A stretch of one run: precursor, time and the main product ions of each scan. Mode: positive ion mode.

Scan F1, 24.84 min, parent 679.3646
-----
> 133.0854/65
> 184.0728/1000
> 185.0763/128
> 197.0770/21
> 292.2321/22
> 301.2070/27
> 309.2780/158
> 423.1965/38
> 491.3328/64
> 505.3456/69
> 607.3907/25
> 621.3074/43
-----

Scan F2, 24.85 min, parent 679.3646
-----
> 184.0361/393
> 309.2813/276
> 423.2855/87
> 441.2689/42
> 491.4524/56
> 505.4769/106
> 549.4752/40
> 602.7653/45
> 619.5012/124
> 621.3397/370
> 622.4686/39
> 623.4316/81
> 633.4853/64
> 643.6322/78
> 649.3856/40
> 660.7250/178
> 661.5441/1000
> 662.5901/484
-----

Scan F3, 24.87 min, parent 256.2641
-----
> 100.0967/36
> 111.0822/27
> 137.0852/98
> 153.1313/29
> 157.1614/45
> 158.1830/36
> 170.1315/45
> 179.1205/42
> 185.1108/32
> 195.2331/52
> 196.1382/406
> 197.0290/49
> 210.2205/149
> 216.0831/30
> 220.2351/107
> 221.2062/227
> 238.1986/947
> 239.2281/1000
-----

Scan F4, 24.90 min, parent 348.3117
-----
> 95.0855/340
> 97.1016/356
> 109.1007/614
> 110.1035/348
> 110.8932/280
> 113.0594/760
> 123.0797/324
> 132.1072/287
> 133.0853/415
> 136.0623/329
> 151.0956/594
> 166.0946/371
> 169.0852/730
> 249.9488/314
> 307.6720/364
> 330.2041/726
> 330.2760/1000
> 330.3171/330
-----

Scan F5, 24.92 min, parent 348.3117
-----
> 89.1151/87
> 123.0626/52
> 133.1370/150
> 134.1273/53
> 151.0554/667
> 152.0391/186
> 179.0243/61
> 222.1430/59
> 261.2405/72
> 271.1472/61
> 288.2578/71
> 289.3004/62
> 290.2339/114
> 292.2735/131
> 302.2528/59
> 313.1278/361
> 330.3171/685
> 331.1940/1000
-----

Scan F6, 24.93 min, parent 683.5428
-----
> 137.9308/50
> 181.0251/183
> 283.1076/132
> 313.1188/271
> 353.1522/165
> 353.2631/73
> 359.0299/102
> 369.1814/1000
> 371.2599/116
> 427.1917/115
> 429.0912/57
> 543.1862/258
> 571.2223/282
> 573.4095/142
> 582.2460/66
> 599.2513/312
> 627.2818/901
> 638.2980/79
-----

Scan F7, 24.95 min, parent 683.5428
-----
> 341.0361/129
> 355.1404/164
> 369.2719/51
> 427.1801/78
> 429.1433/1000
> 445.2499/35
> 571.3787/38
> 607.5334/45
> 609.5872/37
> 625.5815/53
> 627.3746/708
> 628.4624/167
> 638.5207/62
> 647.5716/227
> 655.4600/34
> 665.6241/154
> 666.5992/42
> 674.6840/28
-----

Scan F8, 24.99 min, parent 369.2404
-----
> 123.1656/35
> 181.1777/51
> 269.2874/39
> 281.1475/113
> 295.1910/418
> 307.3234/36
> 309.2857/179
> 310.2698/198
> 311.3025/80
> 312.3621/47
> 313.3006/177
> 323.3020/69
> 327.2750/137
> 333.3983/104
> 337.3179/52
> 341.3587/75
> 351.3316/1000
> 352.3062/132
-----

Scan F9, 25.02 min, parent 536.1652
-----
> 147.0650/26
> 149.0443/623
> 167.0549/197
> 221.0834/110
> 223.0626/81
> 225.0420/95
> 239.0938/77
> 281.0502/574
> 283.0291/23
> 299.0608/1000
> 326.9644/66
> 341.0166/65
> 344.9751/339
> 355.0678/25
> 359.0274/134
> 415.0353/127
-----

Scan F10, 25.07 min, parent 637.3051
-----
> 337.0228/68
> 393.0853/153
> 469.1159/39
> 525.1788/377
> 581.2405/1000
> 637.3030/150
-----

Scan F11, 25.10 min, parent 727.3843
-----
> 184.0729/103
> 301.1580/23
> 369.1810/278
> 396.1234/26
> 557.2031/124
> 613.2664/820
> 615.3520/21
> 669.3284/1000
-----

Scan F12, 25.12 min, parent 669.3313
-----
> 181.0255/101
> 245.0930/35
> 283.1086/29
> 301.1555/82
> 313.1192/77
> 369.1816/715
> 501.1425/39
> 557.2050/355
> 613.2673/1000
> 669.3298/417
-----

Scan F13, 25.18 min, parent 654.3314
-----
> 283.2710/60
> 309.2756/63
> 310.2870/76
> 311.3158/43
> 389.4760/25
> 486.4871/32
> 501.4833/58
> 542.5932/127
> 580.6123/28
> 582.5753/36
> 596.5232/60
> 597.6158/38
> 598.4641/34
> 635.6060/30
> 636.5363/296
> 637.4532/1000
> 638.2007/25
-----

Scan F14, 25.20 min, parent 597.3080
-----
> 265.2916/93
> 341.3601/186
> 359.2144/102
> 465.5040/92
> 503.5175/115
> 512.2902/89
> 521.5008/87
> 523.6082/132
> 537.5684/288
> 539.4705/185
> 541.3393/364
> 551.8962/95
> 561.4562/183
> 565.5665/85
> 567.4485/95
> 578.5184/247
> 579.5914/1000
> 580.5490/415
-----

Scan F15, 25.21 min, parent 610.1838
-----
> 149.0445/156
> 167.0550/45
> 221.0836/248
> 239.0942/163
> 266.9980/32
> 281.0504/122
> 285.0089/285
> 299.0610/215
> 309.2779/84
> 310.2813/125
> 311.2841/21
> 344.9756/48
> 355.0690/1000
> 371.2630/63
> 400.9839/117
> 415.0356/103
> 418.9942/72
> 526.3616/38
-----

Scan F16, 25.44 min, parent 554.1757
-----
> 97.1009/59
> 99.1168/27
> 111.1158/38
> 117.0908/73
> 131.0695/29
> 133.0855/1000
> 177.1114/315
> 221.1375/48
> 229.1430/87
> 239.1488/42
> 255.2315/28
> 255.2669/26
> 283.1737/46
> 299.2939/46
> 311.2931/208
> 327.2006/153
> 361.3557/28
> 537.4327/67
-----

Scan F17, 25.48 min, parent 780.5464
-----
> 171.0956/307
> 227.1835/1000
> 309.3538/32
> 359.4156/20
> 425.3420/28
> 431.3796/37
> 475.3714/21
> 487.4252/44
> 525.4351/20
> 531.3777/33
> 597.6737/23
> 721.5459/140
> 722.6263/27
> 762.8588/89
> 763.6346/767
> 764.8038/20
-----

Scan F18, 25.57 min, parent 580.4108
-----
> 496.4173/1000
> 497.3894/38
> 524.4404/205
> 525.2813/164
> 562.5162/48
-----

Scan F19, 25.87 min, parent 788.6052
-----
> 184.0059/23
> 227.1595/138
> 313.3002/35
> 357.3009/36
> 371.1991/26
> 419.2914/48
> 547.3949/37
> 603.6240/288
> 727.7024/23
> 752.6064/37
> 770.7831/63
> 771.6990/1000
> 780.1049/67
-----

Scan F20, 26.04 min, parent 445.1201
-----
> 307.2866/20
> 325.3848/29
> 340.9420/50
> 385.2352/30
> 387.2996/32
> 389.2755/89
> 409.4200/25
> 426.4169/44
> 427.3919/278
> 428.5126/77
> 429.1331/1000
> 429.7678/36
-----

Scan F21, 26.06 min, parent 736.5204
-----
> 171.0647/355
> 199.1345/26
> 227.2086/1000
> 487.4169/41
> 536.5704/22
> 551.5958/31
> 606.3843/27
> 651.2617/38
> 654.5186/231
> 655.4950/30
> 660.7588/22
> 673.6799/21
> 675.6534/28
> 677.6569/25
> 678.6755/30
> 701.6296/41
> 718.5665/197
> 719.5842/956
-----

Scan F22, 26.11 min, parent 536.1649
-----
> 147.0653/25
> 149.0444/519
> 167.0549/154
> 221.0835/95
> 223.0628/100
> 225.0421/43
> 239.0940/68
> 281.0504/579
> 299.0609/1000
> 326.9647/49
> 341.0169/79
> 344.9753/238
> 355.0691/27
> 359.0275/150
> 415.0354/372
-----

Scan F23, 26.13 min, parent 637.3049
-----
> 337.0228/64
> 393.0851/156
> 469.1169/36
> 525.1786/377
> 581.2404/1000
> 637.3019/125
-----

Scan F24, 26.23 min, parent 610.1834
-----
> 149.0443/152
> 167.0548/48
> 221.0833/243
> 225.0418/23
> 239.0939/167
> 266.9979/30
> 281.0501/121
> 285.0086/286
> 299.0607/203
> 344.9749/41
> 355.0685/1000
> 400.9831/101
> 415.0349/101
> 418.9936/76
> 489.0539/23
-----

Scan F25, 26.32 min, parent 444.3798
-----
> 111.0913/65
> 123.0568/61
> 295.1830/68
> 324.3055/206
> 325.3798/304
> 359.1108/146
> 370.3087/84
> 372.4036/77
> 381.2695/79
> 384.3799/168
> 385.8062/64
> 399.4005/61
> 402.3578/71
> 409.1442/232
> 425.6915/186
> 426.3896/964
> 427.2699/1000
> 428.2446/155
-----

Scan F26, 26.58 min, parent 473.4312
-----
> 173.1978/91
> 244.1601/156
> 255.1157/81
> 341.1035/72
> 361.1801/64
> 385.3373/91
> 399.2852/134
> 413.1924/94
> 415.2800/114
> 416.6983/78
> 417.3859/514
> 427.3847/95
> 429.3065/85
> 430.3748/140
> 437.4536/130
> 438.5020/154
> 455.3214/1000
> 456.3553/527
-----

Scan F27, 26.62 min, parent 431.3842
-----
> 98.9839/1000
> 123.1162/24
> 149.0437/38
> 208.9522/354
> 210.9490/187
> 311.2932/281
> 312.2965/925
> 318.9215/23
> 320.9171/58
> 343.0134/49
> 359.0266/34
> 360.0262/33
> 361.0249/167
> 413.0745/67
> 431.3903/916
-----

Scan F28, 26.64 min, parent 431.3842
-----
> 131.1026/57
> 163.1423/83
> 173.1000/206
> 209.2035/170
> 211.0726/95
> 226.1905/77
> 228.2025/139
> 244.2509/1000
> 311.3737/263
> 312.3855/982
> 319.0571/343
> 320.1012/56
> 320.9885/752
> 343.1399/328
> 373.3211/68
> 403.4908/60
> 413.3512/377
> 414.3259/103
-----

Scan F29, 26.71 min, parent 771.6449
-----
> 242.0742/119
> 389.2433/158
> 586.4558/117
> 614.6025/122
> 624.6229/129
> 641.4202/137
> 643.9758/117
> 673.7495/162
> 674.4987/138
> 709.5663/126
> 711.5707/241
> 712.5253/253
> 735.7749/180
> 736.6672/257
> 740.5803/143
> 741.6499/135
> 753.5984/1000
> 754.5967/811
-----

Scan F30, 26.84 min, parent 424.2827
-----
> 97.0858/27
> 222.2364/57
> 237.1643/1000
> 265.1911/160
> 266.2183/344
> 282.2589/107
> 302.2884/28
> 310.2809/85
> 364.4112/47
> 365.2744/56
> 366.3616/31
> 378.3540/148
> 379.4625/39
> 388.4409/113
> 389.4368/35
> 406.4626/793
> 407.3630/297
> 422.3789/249
-----

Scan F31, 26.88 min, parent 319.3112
-----
> 135.1764/45
> 149.1262/46
> 151.1384/83
> 179.1997/80
> 191.1482/81
> 203.2191/75
> 205.2637/44
> 208.9953/56
> 221.2775/47
> 231.2246/55
> 235.2291/44
> 245.2536/70
> 249.2910/65
> 259.0977/59
> 261.2795/48
> 263.2952/47
> 301.2610/1000
> 302.2707/140
-----

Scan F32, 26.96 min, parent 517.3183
-----
> 251.0974/88
> 291.1785/76
> 311.1347/78
> 331.3962/82
> 355.3387/80
> 356.4085/155
> 377.2197/348
> 391.4373/278
> 433.2746/76
> 441.3607/94
> 443.3537/103
> 457.4607/251
> 459.3946/167
> 461.3667/100
> 473.5071/205
> 481.4715/177
> 499.4558/1000
> 500.3891/357
-----

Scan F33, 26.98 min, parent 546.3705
-----
> 403.4021/23
> 434.4503/22
> 459.4145/60
> 461.3760/62
> 466.2467/20
> 486.4457/39
> 487.4459/121
> 488.4709/73
> 500.4685/35
> 502.3488/28
> 510.7807/63
> 511.4334/66
> 527.8568/76
> 528.6458/284
> 529.4597/1000
> 530.2858/25
> 537.8923/89
> 538.5264/26
-----

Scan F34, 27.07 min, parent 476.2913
-----
> 195.1388/43
> 385.4092/22
> 403.3596/21
> 440.7267/57
> 441.3544/272
> 458.4649/145
> 459.4049/1000
> 460.4632/20
-----

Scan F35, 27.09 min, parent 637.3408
-----
> 165.0307/136
> 229.0981/26
> 239.0824/23
> 241.0616/73
> 297.1243/120
> 337.0225/26
> 353.1867/1000
> 393.0852/58
> 525.1584/75
> 525.2228/221
> 581.2129/147
> 581.2845/871
> 637.3418/953
-----

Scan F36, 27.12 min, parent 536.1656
-----
> 147.0651/25
> 149.0444/501
> 167.0549/156
> 221.0834/106
> 223.0627/97
> 225.0419/33
> 239.0941/67
> 281.0503/593
> 299.0608/1000
> 326.9640/45
> 341.0165/82
> 344.9751/217
> 355.0686/24
> 359.0273/159
> 415.0352/450
> 503.1059/25
-----

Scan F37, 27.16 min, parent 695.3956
-----
> 102.1275/1000
> 184.0725/38
> 353.1861/107
> 581.2763/195
> 637.3398/465
-----

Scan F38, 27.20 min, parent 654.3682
-----
> 283.3420/38
> 337.3159/49
> 448.2663/40
> 569.3602/68
> 581.8856/60
> 582.6459/142
> 594.5835/66
> 595.6107/114
> 596.5807/85
> 597.5126/135
> 598.3862/553
> 599.4311/47
> 619.6293/34
> 622.5303/80
> 636.5825/202
> 637.4486/1000
> 638.3043/36
> 645.8424/74
-----

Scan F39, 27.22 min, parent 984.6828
-----
> 199.2478/215
> 227.1740/1000
> 243.2132/44
> 255.2917/68
> 331.3640/52
> 337.3560/66
> 359.4235/50
> 459.4522/64
> 487.4852/54
> 531.4736/49
> 813.5896/62
> 842.9507/43
> 903.6173/43
> 926.8213/45
> 935.4114/56
> 962.6421/44
> 966.7909/113
> 967.8575/510
-----

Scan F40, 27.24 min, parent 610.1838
-----
> 149.0445/155
> 167.0550/50
> 221.0836/256
> 225.0423/26
> 239.0941/154
> 266.9982/31
> 281.0505/122
> 285.0089/268
> 299.0611/211
> 344.9755/51
> 355.0689/1000
> 400.9836/115
> 415.0356/96
> 418.9940/79
-----

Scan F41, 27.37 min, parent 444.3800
-----
> 255.2420/49
> 311.3211/53
> 318.3651/88
> 325.3343/135
> 326.3032/55
> 359.2543/56
> 384.4185/213
> 385.3687/91
> 386.3734/100
> 387.4196/88
> 388.3515/58
> 399.4237/52
> 409.4024/97
> 417.3484/57
> 426.3498/539
> 427.3682/1000
> 429.0906/312
> 436.0021/328
-----

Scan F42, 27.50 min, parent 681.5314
-----
> 97.1018/47
> 102.0669/63
> 106.8999/30
> 117.0906/121
> 124.0808/52
> 133.0856/679
> 155.0976/44
> 177.1114/293
> 184.0731/74
> 221.1355/57
> 240.2969/30
> 315.1306/39
> 337.2318/33
> 502.2441/30
> 510.3671/309
> 568.7774/30
> 594.4245/1000
> 681.5340/124
-----

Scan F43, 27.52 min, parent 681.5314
-----
> 273.7353/30
> 355.8519/27
> 377.8184/30
> 399.8676/31
> 538.5757/31
> 547.2057/124
> 593.4849/51
> 594.6146/1000
> 596.5053/29
> 621.6028/58
> 623.5021/60
> 629.0195/33
> 649.6246/36
> 651.4755/51
> 663.6267/125
> 664.4839/73
> 673.0858/471
> 673.7304/254
-----

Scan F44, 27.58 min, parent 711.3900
-----
> 311.3020/91
> 533.9139/117
> 568.6421/86
> 598.7889/95
> 613.8262/104
> 623.3248/92
> 634.5359/103
> 635.5206/203
> 637.5686/150
> 651.5864/241
> 652.6913/153
> 653.5626/1000
> 666.9124/108
> 676.0985/162
> 692.7058/170
> 693.6786/452
> 694.5536/181
> 702.7019/167
-----

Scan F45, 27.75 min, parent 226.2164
-----
> 150.1724/187
> 166.0966/523
> 167.1405/1000
> 168.1296/65
> 173.1708/74
> 184.1440/37
> 191.1720/124
> 193.1749/34
> 197.2106/35
> 208.2390/473
> 209.2343/391
-----

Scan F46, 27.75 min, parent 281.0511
-----
> 95.0853/14
> 97.1011/7
> 109.1008/16
> 123.1166/13
> 193.1201/5
> 245.2272/5
> 263.1248/6
> 263.2343/8
> 265.0187/15
> 281.0504/1000
-----

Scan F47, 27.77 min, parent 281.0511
-----
> 137.0560/58
> 151.1705/32
> 169.2127/53
> 180.2254/39
> 181.2203/77
> 193.1341/88
> 206.2089/54
> 207.0947/192
> 220.1559/35
> 221.1349/103
> 223.1582/80
> 224.8554/271
> 238.2879/35
> 239.2635/49
> 253.0576/55
> 262.1007/32
> 263.2393/1000
> 264.2493/113
-----

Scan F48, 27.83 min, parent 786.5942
-----
> 133.0854/102
> 177.1114/21
> 184.0726/312
> 311.2933/1000
-----

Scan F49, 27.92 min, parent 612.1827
-----
> 149.0442/311
> 221.0833/383
> 223.0798/142
> 239.0939/237
> 281.0494/129
> 283.0468/112
> 285.0087/443
> 286.0085/180
> 287.0054/318
> 299.0606/229
> 300.0606/125
> 301.0576/203
> 355.0684/634
> 356.0689/381
> 357.0660/1000
> 402.9810/190
> 417.0332/142
> 420.9908/138
-----

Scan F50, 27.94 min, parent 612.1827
-----
> 221.0829/32
> 222.1608/30
> 223.1181/24
> 281.0316/30
> 283.1690/52
> 355.1104/561
> 356.1122/367
> 357.1101/1000
> 358.0452/29
> 371.1845/41
> 373.1989/79
> 552.5359/21
> 554.4232/21
> 579.2379/93
> 593.6042/64
> 594.6521/108
> 595.5607/469
-----

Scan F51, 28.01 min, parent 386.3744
-----
> 130.0856/50
> 138.1264/72
> 139.1300/60
> 144.8166/43
> 189.1274/64
> 217.1213/112
> 218.1258/93
> 283.2574/47
> 297.2780/130
> 298.3103/67
> 300.3223/49
> 315.2277/66
> 316.2307/143
> 324.3290/91
> 325.3282/1000
> 335.0465/45
> 343.9783/43
> 368.3633/54
-----

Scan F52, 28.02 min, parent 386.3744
-----
> 216.9441/88
> 218.1483/55
> 239.2971/49
> 255.2657/74
> 260.3170/46
> 296.6785/59
> 313.1798/45
> 324.3276/60
> 325.4060/456
> 326.2997/113
> 327.2931/55
> 330.3053/72
> 341.3532/280
> 344.3375/60
> 351.2491/96
> 368.3203/980
> 369.3412/1000
> 370.1294/45
-----

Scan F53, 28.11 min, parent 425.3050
-----
> 140.0283/90
> 211.0257/153
> 237.1935/117
> 238.1984/73
> 267.1756/478
> 303.2780/77
> 321.2439/158
> 323.2183/1000
> 351.3673/79
> 365.3524/126
> 369.2250/669
> 379.3085/95
> 381.3387/374
> 383.3790/50
> 389.3447/50
> 397.2798/123
> 407.3632/726
> 408.3310/117
-----

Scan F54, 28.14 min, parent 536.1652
-----
> 147.0651/24
> 149.0444/503
> 167.0549/144
> 221.0834/104
> 223.0629/99
> 225.0423/30
> 239.0940/66
> 281.0504/583
> 299.0609/1000
> 326.9643/41
> 341.0168/83
> 344.9752/225
> 355.0689/28
> 359.0275/158
> 415.0353/455
> 503.1053/25
-----

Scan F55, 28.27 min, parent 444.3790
-----
> 205.1921/97
> 224.1509/155
> 283.1242/78
> 332.2014/91
> 341.1695/79
> 361.2347/100
> 369.2948/58
> 374.3526/45
> 381.3973/50
> 384.3867/208
> 386.4205/444
> 387.6528/71
> 388.3853/220
> 402.3334/88
> 408.4205/81
> 410.3539/57
> 426.5020/1000
> 427.3666/713
-----

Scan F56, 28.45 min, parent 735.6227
-----
> 108.0579/36
> 133.0858/59
> 171.1369/123
> 184.0728/1000
> 185.0766/104
> 227.2003/171
> 266.0248/38
> 269.0595/34
> 289.8942/42
> 309.2794/50
> 506.1275/36
> 688.1199/46
> 732.0605/37
-----

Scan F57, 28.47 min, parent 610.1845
-----
> 149.0445/452
> 167.0551/139
> 171.1375/75
> 221.0837/522
> 225.0423/78
> 227.1997/68
> 228.2030/52
> 239.0942/361
> 266.9981/113
> 268.9775/39
> 281.0505/294
> 285.0089/985
> 299.0610/515
> 344.9753/184
> 355.0689/1000
> 400.9838/252
> 415.0353/90
> 418.9941/200
-----

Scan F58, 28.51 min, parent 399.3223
-----
> 129.1016/63
> 199.0878/159
> 225.1681/24
> 253.1413/24
> 255.2144/522
> 267.2361/26
> 269.2313/28
> 273.2615/155
> 299.1917/1000
> 311.3309/69
> 339.2890/82
> 343.3458/55
> 353.3766/62
> 355.3741/33
> 363.2867/35
> 367.2415/31
> 381.3130/300
> 382.3532/208
-----

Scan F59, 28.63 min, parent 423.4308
-----
> 140.0646/695
> 293.1848/27
> 309.2880/26
> 311.3037/46
> 323.2902/46
> 325.1856/27
> 335.3419/35
> 349.3938/131
> 350.3932/42
> 363.3425/79
> 365.3065/51
> 367.3109/206
> 368.2929/31
> 377.3768/460
> 387.4440/130
> 395.4258/39
> 405.3785/1000
> 406.4081/131
-----

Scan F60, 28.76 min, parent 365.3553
-----
> 170.2116/22
> 198.2342/87
> 226.2619/206
> 254.2998/311
> 268.3100/331
> 282.3110/315
> 308.3190/31
> 310.3716/217
> 348.3998/1000
> 349.2696/63
-----

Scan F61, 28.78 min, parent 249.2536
-----
> 118.1092/291
> 132.1103/1000
> 203.1658/33
> 207.1274/24
> 231.1499/120
-----

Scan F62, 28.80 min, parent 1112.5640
-----
> 309.3430/879
> 310.3867/181
> 351.2429/142
> 558.3882/170
> 788.8300/126
> 825.6610/187
> 852.4757/195
> 895.6274/138
> 1027.9475/134
> 1035.8464/186
> 1052.1219/146
> 1057.2776/184
> 1063.7760/223
> 1081.0237/203
> 1090.6780/360
> 1094.6311/369
> 1096.1797/151
> 1112.5682/1000
-----

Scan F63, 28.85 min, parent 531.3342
-----
> 98.0669/24
> 106.9024/25
> 119.0848/27
> 123.1165/38
> 236.8861/24
> 264.9144/68
> 309.1603/179
> 377.3001/55
> 386.0923/24
> 418.2878/30
> 419.1941/95
> 441.2581/68
> 443.2274/42
> 446.3620/83
> 457.2461/35
> 475.2584/1000
> 483.3102/27
> 499.2763/27
-----

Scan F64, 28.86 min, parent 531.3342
-----
> 399.2566/25
> 411.4261/29
> 419.3606/29
> 433.3030/25
> 441.3281/54
> 445.8203/35
> 446.5445/138
> 457.3607/42
> 471.3349/112
> 473.4082/76
> 475.3361/1000
> 485.4597/24
> 489.1806/27
> 495.5914/30
> 512.6501/74
> 513.4823/325
> 514.4693/52
> 522.7173/34
-----

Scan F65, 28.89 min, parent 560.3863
-----
> 253.2190/62
> 360.4301/64
> 405.0143/85
> 448.4637/76
> 473.4221/238
> 475.3184/104
> 488.7859/59
> 497.3046/70
> 500.3939/169
> 501.3692/91
> 502.5851/189
> 516.5143/62
> 523.6391/84
> 525.4051/128
> 541.6995/225
> 542.5108/852
> 543.4720/1000
> 551.8336/209
-----

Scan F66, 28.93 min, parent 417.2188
-----
> 305.1761/45
> 319.1961/70
> 361.2238/1000
> 362.2392/51
> 363.2549/130
> 375.2016/78
> 399.3683/117
> 400.2654/37
-----

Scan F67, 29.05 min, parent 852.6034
-----
> 199.0992/676
> 227.1636/1000
> 227.8910/27
> 243.2343/23
> 255.2475/40
> 359.4401/33
> 459.3384/30
> 465.5576/21
> 487.4514/52
> 531.4558/20
> 765.5992/84
> 767.4960/21
> 794.0664/24
> 817.9282/27
> 834.8713/64
> 835.6813/417
> 836.6788/24
-----

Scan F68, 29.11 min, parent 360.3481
-----
> 95.0864/101
> 97.0649/187
> 98.0051/65
> 101.9285/71
> 109.0642/75
> 115.0751/343
> 121.9130/98
> 139.0045/72
> 191.1060/1000
> 192.1099/512
> 194.1936/83
> 201.1243/81
> 250.8633/83
> 268.2988/124
> 305.0926/99
> 342.2787/483
-----

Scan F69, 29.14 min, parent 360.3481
-----
> 97.1262/104
> 115.0103/808
> 141.1599/58
> 151.1075/44
> 155.1540/52
> 191.0712/122
> 192.0876/91
> 263.1205/109
> 301.2409/68
> 304.1942/44
> 305.0909/1000
> 305.8246/54
> 307.2212/165
> 315.2941/55
> 318.9993/156
> 325.3131/61
> 342.3022/304
> 343.2551/322
-----

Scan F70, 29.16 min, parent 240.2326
-----
> 86.0779/27
> 100.0478/299
> 123.1499/34
> 136.0247/75
> 152.1848/32
> 157.7990/24
> 169.1930/25
> 180.1672/144
> 181.2042/1000
> 198.1987/33
> 212.0763/24
> 222.1998/187
> 223.1935/175
-----

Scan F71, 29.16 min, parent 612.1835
-----
> 149.0445/248
> 221.0836/275
> 223.0802/135
> 239.0942/176
> 241.0909/92
> 281.0501/101
> 285.0089/265
> 286.0088/108
> 287.0061/206
> 299.0612/207
> 301.0579/182
> 355.0690/608
> 356.0695/379
> 357.0665/1000
> 402.9806/126
> 417.0334/117
> 420.9925/95
> 527.3654/92
-----

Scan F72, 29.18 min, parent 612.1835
-----
> 221.1322/56
> 223.1455/29
> 227.2717/26
> 281.0879/38
> 283.0646/38
> 355.1037/551
> 356.1143/365
> 357.1117/1000
> 357.9599/33
> 371.2317/35
> 372.2296/23
> 373.1350/44
> 392.4274/24
> 527.5024/45
> 579.2247/81
> 593.5579/272
> 594.6128/204
> 595.6046/226
-----

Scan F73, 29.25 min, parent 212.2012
-----
> 100.0575/285
> 122.1364/135
> 127.1054/85
> 136.1247/139
> 139.1689/100
> 141.9619/89
> 152.1046/796
> 154.1659/370
> 155.1994/91
> 156.1793/119
> 167.1076/93
> 170.1690/123
> 170.9463/97
> 176.1131/196
> 178.1779/89
> 179.1888/92
> 194.1421/1000
> 195.0855/776
-----

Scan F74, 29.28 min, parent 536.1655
-----
> 147.0651/26
> 149.0444/516
> 167.0549/157
> 221.0835/108
> 223.0628/106
> 225.0419/36
> 239.0940/64
> 281.0503/605
> 299.0609/1000
> 326.9640/46
> 341.0168/85
> 344.9751/210
> 355.0683/25
> 359.0275/169
> 415.0352/460
> 503.1051/25
-----

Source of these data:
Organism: Homo sapiens
MS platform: LTQ Orbitrap Velos
Treatment: icMERS-CoV infection
Time: 48 h
Method: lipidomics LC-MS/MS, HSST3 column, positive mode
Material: primary lung fibroblasts
Project: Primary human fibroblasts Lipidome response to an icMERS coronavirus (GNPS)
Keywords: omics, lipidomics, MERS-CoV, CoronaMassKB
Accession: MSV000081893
